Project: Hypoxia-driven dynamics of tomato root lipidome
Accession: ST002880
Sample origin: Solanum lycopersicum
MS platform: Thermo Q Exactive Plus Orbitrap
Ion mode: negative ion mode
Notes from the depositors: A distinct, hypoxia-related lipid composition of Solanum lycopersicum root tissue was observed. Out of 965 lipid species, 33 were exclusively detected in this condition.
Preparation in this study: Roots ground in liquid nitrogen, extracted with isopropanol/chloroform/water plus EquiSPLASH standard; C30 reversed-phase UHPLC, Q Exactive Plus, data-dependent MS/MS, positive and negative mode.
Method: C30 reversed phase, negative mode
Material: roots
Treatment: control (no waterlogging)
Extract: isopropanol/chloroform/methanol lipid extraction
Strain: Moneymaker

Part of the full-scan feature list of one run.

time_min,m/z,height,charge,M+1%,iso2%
11.65,103.0386,8.7e4,-,-,-
11.67,113.0230,7.6e4,-,-,-
11.71,757.5028,4.8e5,-,-,-
11.76,100.9321,4.5e5,-,-,-
11.76,889.5299,8.8e4,-,-,-
11.77,116.9195,2.3e5,-,-,-
11.78,935.5200,6.3e4,1,62,27
11.79,742.5480,4.5e5,1,44,11
11.79,985.6107,3.9e5,1,53,18
11.82,100.9321,5.0e5,-,-,-
11.82,959.5950,3.6e5,1,57,23
11.82,116.9195,3.1e5,-,-,-
11.82,856.5252,6.8e4,-,-,-
11.82,857.5278,6.2e4,1,22,-
11.83,112.9801,8.8e4,-,-,-
11.83,112.9459,8.7e4,-,-,-
11.83,113.0235,7.5e4,-,-,-
11.86,719.4876,6.8e4,-,-,-
11.87,669.4505,4.3e5,1,40,-
11.87,715.4561,6.8e4,-,-,-
11.87,112.9449,9.8e4,-,-,-
11.87,226.9780,6.9e4,-,-,-
11.88,741.4717,1.1e5,-,-,-
11.88,112.9883,9.3e4,-,-,-
11.88,158.9897,7.1e4,-,-,-
11.89,116.9195,4.0e5,-,-,-
11.90,784.5137,4.7e5,1,47,13
11.90,117.9350,2.5e5,-,-,-
11.90,117.9177,1.0e5,-,-,-
11.91,726.5504,9.9e4,1,55,-
11.91,814.5613,7.3e4,-,-,-
11.92,142.9278,1.5e5,-,-,-
11.92,790.5516,1.2e5,1,25,-
11.93,886.5355,4.2e5,1,60,21
11.93,840.5455,2.6e5,1,51,17
11.93,146.9224,1.4e5,-,-,-
11.93,762.5301,6.7e4,1,38,31
11.94,758.4980,4.7e5,1,45,13
11.94,116.9195,4.0e5,-,-,-
11.94,767.5316,1.5e5,1,46,15
